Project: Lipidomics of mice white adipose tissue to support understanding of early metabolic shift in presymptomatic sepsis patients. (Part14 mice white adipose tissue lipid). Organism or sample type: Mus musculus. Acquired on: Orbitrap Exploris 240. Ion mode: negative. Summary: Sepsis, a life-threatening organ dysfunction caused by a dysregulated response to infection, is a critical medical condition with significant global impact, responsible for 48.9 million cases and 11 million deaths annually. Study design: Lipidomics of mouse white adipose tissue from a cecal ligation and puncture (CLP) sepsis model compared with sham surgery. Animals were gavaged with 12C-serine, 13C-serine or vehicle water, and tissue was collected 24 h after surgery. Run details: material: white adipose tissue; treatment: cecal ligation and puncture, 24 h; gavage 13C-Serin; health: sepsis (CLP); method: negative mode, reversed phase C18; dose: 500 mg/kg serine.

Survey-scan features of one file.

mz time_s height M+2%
201.071 837 1.6e5 -
227.494 837 1.3e5 -
855.675 838 3.1e5 -
1364.140 838 2.7e5 -
521.083 838 2.1e5 -
913.663 839 6.4e5 20
981.650 839 2.4e5 -
835.646 839 1.5e5 -
1194.162 839 6.9e5 59
1203.180 839 4.9e5 107
1192.164 839 4.6e5 -
1183.267 839 4.4e5 79
1213.223 839 1.9e5 67
1184.132 839 1.9e5 81
1183.136 839 1.3e5 -
941.656 840 5.5e5 57
1202.193 840 3.3e5 -
968.675 840 2.5e5 -
1019.673 840 2.4e5 -
748.645 840 2.1e5 -
858.667 840 7.4e5 21
1280.100 840 3.0e5 -
848.637 840 2.5e5 46
926.655 840 1.9e5 -
717.549 840 1.5e5 -
858.621 840 1.5e5 -
898.654 841 3.0e5 -
788.377 841 2.5e5 109
798.405 841 2.0e5 -
901.704 842 2.1e5 -
874.652 842 1.6e5 -
1157.167 842 7.0e5 106
507.121 842 3.9e5 29
903.715 842 1.5e5 -
754.656 843 9.3e5 15
875.687 843 7.3e5 21
1235.254 843 3.8e5 -
1233.257 843 2.9e5 -
876.145 843 2.9e5 -
924.670 843 1.9e5 -
943.674 843 1.6e5 -
1171.237 843 1.4e5 -
640.588 844 3.9e5 -
744.627 844 3.9e5 38
856.688 844 2.8e5 -
261.892 844 2.5e5 -
789.144 844 4.0e5 51
630.560 844 1.8e5 -
1268.227 844 1.4e5 -
299.866 844 1.3e5 -
654.579 845 7.3e5 11
705.576 845 7.2e5 -
219.845 845 4.8e5 -
820.643 845 4.8e5 57
627.560 845 4.0e5 37
221.842 845 3.4e5 -
215.868 845 2.8e5 -
502.137 845 2.4e5 -
846.659 845 2.3e5 -
217.865 845 2.1e5 -
657.578 845 2.0e5 -
225.897 845 2.0e5 -
263.889 845 2.0e5 -
708.577 845 1.9e5 -
1208.259 845 1.7e5 -
504.134 845 1.7e5 -
231.918 845 1.6e5 -
1266.226 845 1.6e5 -
255.822 845 1.6e5 -
677.545 845 1.4e5 -
229.874 845 1.4e5 -
598.516 845 1.3e5 -
830.672 846 8.4e5 15
728.621 846 7.4e5 -
221.025 846 5.3e5 -
325.184 846 5.2e5 -
775.474 846 5.1e5 -
205.840 846 5.0e5 -
207.837 846 4.9e5 -
311.169 846 4.6e5 -
310.931 846 4.5e5 -
753.513 846 4.4e5 -
791.485 846 4.3e5 -
785.503 846 4.3e5 -
790.394 846 3.9e5 -
792.390 846 3.8e5 -
736.646 846 3.6e5 -
777.473 846 3.5e5 -
795.532 846 3.1e5 -
239.949 846 2.9e5 -
421.226 846 2.8e5 -
226.966 846 2.8e5 -
229.920 846 2.4e5 -
209.834 846 1.9e5 -
508.876 846 1.8e5 -
257.819 846 1.7e5 -
576.863 846 1.6e5 -
719.565 846 1.5e5 -
581.526 846 1.5e5 -
626.547 846 1.4e5 -
779.618 846 9.6e5 -
650.608 846 5.4e5 -
670.600 846 4.9e5 -
304.914 846 3.6e5 -
492.109 846 2.9e5 94
763.541 846 2.8e5 -
316.948 846 2.7e5 -
446.905 846 2.5e5 -
440.889 846 2.4e5 -
1368.149 846 2.4e5 103
343.994 846 2.4e5 -
288.936 846 2.1e5 -
297.153 846 2.0e5 -
294.953 846 2.0e5 -
205.988 846 1.7e5 -
362.941 846 1.7e5 -
308.908 846 1.3e5 -
242.943 847 7.5e5 -
678.604 847 6.9e5 -
378.918 847 5.3e5 -
730.574 847 4.0e5 -
756.589 847 3.6e5 -
668.575 847 3.0e5 -
660.570 847 2.2e5 -
738.586 847 2.1e5 -
805.537 847 1.7e5 -
695.594 847 1.7e5 -
738.624 847 1.3e5 -
825.448 848 6.2e5 41
823.450 848 5.5e5 -
692.620 848 2.9e5 -
514.893 848 2.5e5 -
746.590 848 2.2e5 -
201.071 848 1.9e5 -
812.615 848 1.7e5 -
802.625 848 9.2e5 24
747.626 848 6.1e5 -
792.575 848 4.3e5 -
1380.137 848 2.8e5 -
744.533 848 2.2e5 -
1188.250 848 2.1e5 -
1422.176 848 1.9e5 76
1415.121 848 1.6e5 -
860.562 848 1.6e5 -
372.901 848 1.5e5 -
1417.123 848 1.3e5 -
1362.202 849 8.0e5 106
1219.133 849 7.6e5 -
203.087 849 7.5e5 -
1217.134 849 6.7e5 -
766.572 849 5.1e5 45
838.572 849 5.0e5 -
652.588 849 4.6e5 -
760.575 849 4.4e5 -
875.519 849 3.7e5 -
1097.199 849 3.6e5 89
962.685 849 2.8e5 -
203.074 849 2.7e5 -
757.593 849 2.2e5 -
791.471 849 2.0e5 -
384.935 849 1.6e5 -
974.785 849 1.3e5 -
842.672 850 9.3e5 15
1085.128 850 7.8e5 -
844.590 850 7.6e5 -
1089.126 850 3.2e5 -
1346.216 850 3.1e5 -
1336.186 850 2.4e5 -
910.659 850 2.1e5 -
1312.184 850 1.8e5 -
1353.192 850 1.8e5 -
779.579 850 1.7e5 -
834.557 850 1.6e5 -
1146.096 850 1.5e5 -
943.507 850 1.4e5 -
1086.129 850 9.0e5 -
750.625 850 7.9e5 -
1205.261 850 5.7e5 -
790.618 850 4.8e5 26
695.576 850 3.8e5 -
1002.714 850 2.8e5 -
796.577 850 2.6e5 -
1355.190 850 2.5e5 76
767.615 850 2.1e5 -
521.083 850 1.5e5 -
763.457 850 1.4e5 -
1206.261 851 7.2e5 68
781.515 851 3.6e5 -
771.487 851 3.4e5 -
818.613 851 3.4e5 -
761.458 851 2.8e5 -
712.599 851 2.5e5 -
667.533 851 2.4e5 -
740.594 851 2.1e5 -
739.621 851 2.0e5 -
1265.226 851 1.8e5 -
773.485 851 1.4e5 -
847.692 852 2.9e5 -
1267.224 852 2.1e5 -
874.699 852 1.6e5 -
724.602 852 6.1e5 -
900.714 852 3.8e5 -
885.706 852 3.6e5 -
732.591 852 2.7e5 -
1191.235 852 2.3e5 -
1028.732 852 2.0e5 -
836.615 852 1.4e5 -
688.625 852 1.3e5 -
1400.185 853 9.1e5 -
297.047 853 7.9e5 -
225.025 853 6.6e5 -
240.059 853 4.7e5 -
930.641 853 2.7e5 -
1440.161 853 1.9e5 -
1438.160 853 1.8e5 -
1460.201 853 1.7e5 -
1334.303 853 1.4e5 -
1367.221 853 1.3e5 -
387.097 853 6.4e5 -
914.685 853 5.3e5 24
241.056 853 4.1e5 -
1026.252 853 3.3e5 56
1347.325 853 3.1e5 -
388.097 853 2.8e5 -
1025.251 853 2.7e5 -
298.047 853 2.0e5 -
1434.320 853 1.9e5 76
1470.226 853 1.9e5 97
1336.304 853 1.7e5 -
1099.273 853 1.7e5 104
1446.209 853 1.6e5 108
951.233 853 1.3e5 -
995.665 854 5.6e5 22
989.649 854 2.3e5 24
1004.613 854 1.9e5 -
985.636 854 1.4e5 -
1125.624 854 1.4e5 -
1063.653 855 2.7e5 -
876.683 855 2.2e5 -
894.619 855 1.8e5 -
1057.636 855 1.7e5 -
1072.600 855 1.3e5 -
849.661 855 4.5e5 47
917.649 855 2.0e5 64
944.664 855 1.6e5 -
864.656 856 4.3e5 -
754.656 856 1.8e5 -
940.670 857 8.0e5 19
685.543 857 4.9e5 -
956.655 857 3.0e5 26
1008.658 857 2.4e5 -
826.675 857 1.9e5 -
925.594 857 1.9e5 -
776.429 857 1.8e5 41
1024.641 857 1.5e5 -
915.565 857 1.5e5 -
684.546 857 1.4e5 -
248.960 857 8.4e5 -
1158.168 857 5.5e5 -
1157.167 857 4.3e5 -
874.639 857 2.7e5 -
753.531 857 2.1e5 -
757.504 858 4.0e5 -
756.372 859 7.9e5 89
766.401 859 5.0e5 75
1006.673 859 1.9e5 -
1286.245 859 1.8e5 -
1361.210 859 1.5e5 -
1268.177 859 7.3e5 67
1266.178 859 4.9e5 -
1277.210 859 4.8e5 81
713.645 859 4.7e5 -
1276.212 859 3.7e5 -
1257.287 859 3.4e5 81
817.574 859 3.3e5 -
785.564 859 2.6e5 39
1258.151 859 2.2e5 68
229.874 859 1.4e5 -
1257.152 859 1.4e5 -
207.837 860 3.5e5 -
205.840 860 3.4e5 -
221.842 860 2.7e5 -
680.620 860 2.5e5 -
502.138 860 2.3e5 66
215.868 860 2.2e5 -
781.633 860 2.2e5 -
229.921 860 2.0e5 -
492.109 861 2.8e5 95
775.473 861 2.1e5 63
677.545 861 1.4e5 -
789.489 861 9.2e5 77
799.518 861 8.8e5 37
827.464 861 4.9e5 -
825.466 861 4.3e5 -
844.687 861 2.3e5 -
1376.262 861 1.8e5 87
835.495 861 1.7e5 -
1307.274 861 1.6e5 -
1421.172 861 1.3e5 -
809.547 862 6.6e5 -
824.607 862 3.2e5 -
768.587 862 1.6e5 -
877.535 862 1.4e5 -
826.635 863 3.0e5 -
1354.192 863 2.4e5 -
846.605 863 2.0e5 -
882.703 863 1.5e5 -
738.661 863 8.5e5 12
914.687 863 7.5e5 20
806.648 863 3.7e5 -
755.653 863 2.5e5 -
1399.232 863 2.2e5 -
1415.154 863 1.6e5 -
771.479 864 3.5e5 54
781.507 864 2.6e5 -
638.609 864 2.4e5 -
791.538 864 2.3e5 -
806.595 864 2.1e5 -
982.673 864 2.0e5 -
493.242 864 2.0e5 -
1397.232 864 1.5e5 -
203.082 864 1.3e5 -
811.517 865 5.9e5 43
821.547 865 5.4e5 16
800.617 865 4.5e5 -
836.609 865 4.0e5 23
705.598 865 3.0e5 -
839.464 865 2.2e5 -
816.639 865 1.9e5 -
858.609 865 1.6e5 -
203.074 865 1.5e5 -
889.534 865 1.5e5 -
846.659 865 9.5e5 38
801.488 865 5.2e5 63
1307.184 865 4.0e5 -
736.646 865 3.8e5 -
873.674 865 3.6e5 -
804.636 865 3.1e5 -
992.662 865 3.0e5 -
837.464 865 2.1e5 -
780.586 865 1.8e5 -
656.575 866 6.9e5 40
785.502 866 4.0e5 26
1098.202 866 3.0e5 77
775.472 866 2.9e5 -
1097.200 866 2.4e5 -
777.472 866 2.2e5 -
726.616 866 1.8e5 -
810.593 866 1.8e5 -
1459.202 866 1.7e5 -
650.608 867 9.3e5 11
850.631 867 7.2e5 20
795.531 867 4.1e5 -
929.693 867 3.7e5 -
1187.252 867 2.6e5 -
1463.333 867 9.5e5 -
1409.328 867 1.9e5 76
918.619 867 1.3e5 -
1474.207 868 8.4e5 -
224.027 868 7.9e5 -
225.025 868 5.9e5 -
297.047 868 5.6e5 -
1494.263 868 4.8e5 97
240.059 868 3.5e5 -
241.056 868 3.2e5 -
387.097 868 3.1e5 -
1421.345 868 2.5e5 84
1099.274 868 2.0e5 88
966.194 868 1.5e5 -
1408.323 868 1.3e5 -
1458.203 868 1.3e5 -
298.047 868 1.3e5 -
874.701 868 5.1e5 -
876.665 868 2.2e5 -
952.699 868 1.7e5 -
1077.770 870 2.0e5 26
709.611 870 1.9e5 -
763.604 870 3.7e5 -
873.708 870 2.8e5 -
682.591 870 2.4e5 -
902.684 871 2.2e5 -
719.580 871 1.9e5 -
826.633 871 1.8e5 -
1293.225 872 2.0e5 -
790.408 872 1.6e5 100
207.837 873 3.8e5 -
1294.225 873 2.7e5 73
215.868 873 2.4e5 -
1247.218 874 6.0e5 -
219.845 874 4.1e5 -
205.840 874 3.6e5 -
217.866 874 1.6e5 -
231.918 874 1.4e5 -
1158.168 874 5.9e5 68
1157.167 874 4.7e5 -
229.921 874 1.9e5 -
694.635 875 9.5e5 14
848.674 875 4.9e5 34
684.607 875 2.2e5 -
299.002 875 1.4e5 -
